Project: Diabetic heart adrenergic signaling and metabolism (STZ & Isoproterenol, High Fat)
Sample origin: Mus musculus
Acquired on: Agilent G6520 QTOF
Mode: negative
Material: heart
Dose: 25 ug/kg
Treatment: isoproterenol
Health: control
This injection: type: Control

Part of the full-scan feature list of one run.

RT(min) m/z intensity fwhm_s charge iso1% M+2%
11.00 316.108 2.7e3 11 - - -
11.00 256.064 2.6e3 7 - - -
11.00 373.111 9.0e2 8 - - -
11.00 116.028 8.5e2 15 - - -
11.00 172.072 8.3e2 8 - - -
11.01 444.187 2.2e3 7 - - -
11.01 300.093 1.8e3 12 1 19 -
11.01 304.054 1.7e3 12 1 31 -
11.01 548.159 1.7e3 10 - - -
11.01 103.034 1.4e3 9 - - -
11.01 262.057 1.2e3 14 - - -
11.01 373.108 9.6e2 10 - - -
11.01 632.234 9.3e2 11 1 56 -
11.03 256.066 2.0e3 13 - - -
11.03 907.502 1.6e3 62 - - -
11.03 558.344 1.5e3 10 1 41 -
11.03 451.162 1.4e3 12 - - -
11.03 334.011 1.3e3 12 - - -
11.03 225.083 9.9e2 10 - - -
11.03 300.026 8.7e2 13 - - -
11.05 239.104 3.6e3 18 - - -
11.05 400.039 1.5e3 14 - - -
11.05 792.528 1.1e3 23 - - -
11.05 336.005 8.1e2 7 - - -
11.06 297.062 9.6e2 16 - - -
11.08 895.565 3.3e3 152 - - -
11.08 773.486 8.2e2 66 - - -
11.10 864.545 1.5e3 103 1 58 34
11.10 821.446 8.5e2 49 - - -
11.10 829.473 7.7e2 40 - - -
11.11 217.108 1.4e3 11 - - -
11.11 327.220 8.1e2 45 - - -
11.18 253.205 8.2e2 16 - - -
11.20 185.985 2.4e3 11 - - -
11.20 207.966 1.3e3 10 - - -
11.23 451.075 1.6e3 31 - - -
11.23 896.564 1.3e3 134 - - -
11.23 111.012 1.1e3 10 - - -
11.25 195.802 1.0e3 18 - - -
11.25 288.107 9.4e2 12 - - -
11.26 443.114 9.8e2 13 1 35 -
11.31 421.210 1.5e3 67 - - -
11.31 468.088 1.0e3 31 - - -
11.33 307.100 1.3e3 17 - - -
11.36 789.502 3.2e3 179 1 35 -
11.36 469.084 3.1e3 31 - - -
11.36 699.451 1.1e3 45 - - -
11.38 246.888 1.6e3 18 - - -
11.41 197.799 1.4e3 78 - - -
11.41 136.884 1.1e3 88 - - -
11.41 232.913 8.3e2 32 - - -
11.43 775.522 1.8e3 67 - - -
11.43 154.938 1.5e3 62 - - -
11.44 174.097 1.8e3 24 - - -
11.44 747.476 1.1e3 102 - - -
11.44 793.533 7.8e2 69 1 56 -
11.46 443.119 1.3e3 23 - - -
11.48 178.051 1.0e3 20 - - -
11.48 442.117 9.9e2 11 - - -
11.48 863.527 9.0e2 29 - - -
11.49 146.037 1.7e3 12 - - -
11.51 195.077 2.1e3 24 - - -
11.53 231.053 2.4e3 22 - - -
11.54 253.035 1.3e3 18 - - -
11.54 820.444 1.0e3 38 - - -
11.54 345.074 8.5e2 15 - - -
11.58 230.000 8.7e2 10 - - -
11.59 861.521 3.4e3 130 - - -
11.64 249.026 8.7e2 27 - - -
11.66 187.064 2.9e3 10 - - -
11.69 862.525 2.0e3 64 - - -
11.69 327.219 9.4e2 68 - - -
11.71 635.188 1.3e3 127 - - -
11.71 750.524 9.3e2 18 - - -
11.71 284.258 8.2e2 18 - - -
11.71 846.453 8.2e2 13 - - -
11.73 204.078 1.8e3 20 - - -
11.73 325.017 1.2e3 58 - - -
11.74 189.079 1.6e3 25 - - -
11.74 519.092 1.3e3 67 - - -
11.74 856.487 1.0e3 32 - - -
11.74 832.550 9.0e2 59 - - -
11.76 199.063 8.3e2 10 - - -
11.76 863.526 8.1e2 28 - - -
11.78 764.490 2.0e3 94 1 25 -
11.78 968.515 7.7e2 20 1 67 -
11.79 172.996 1.6e3 13 - - -
11.84 195.801 1.2e3 43 - - -
11.86 283.046 1.5e3 15 - - -
11.86 262.861 1.2e3 33 - - -
11.88 110.066 1.2e3 15 - - -
11.91 282.240 8.8e2 102 - - -
11.94 253.205 8.1e2 25 - - -
11.96 154.055 1.7e3 27 - - -
11.96 230.138 9.2e2 29 - - -
11.98 204.903 3.5e3 132 - - -
11.99 145.055 1.1e3 21 - - -
11.99 198.890 7.8e2 11 - - -
12.03 154.931 1.6e3 10 - - -
12.03 180.939 8.0e2 8 - - -
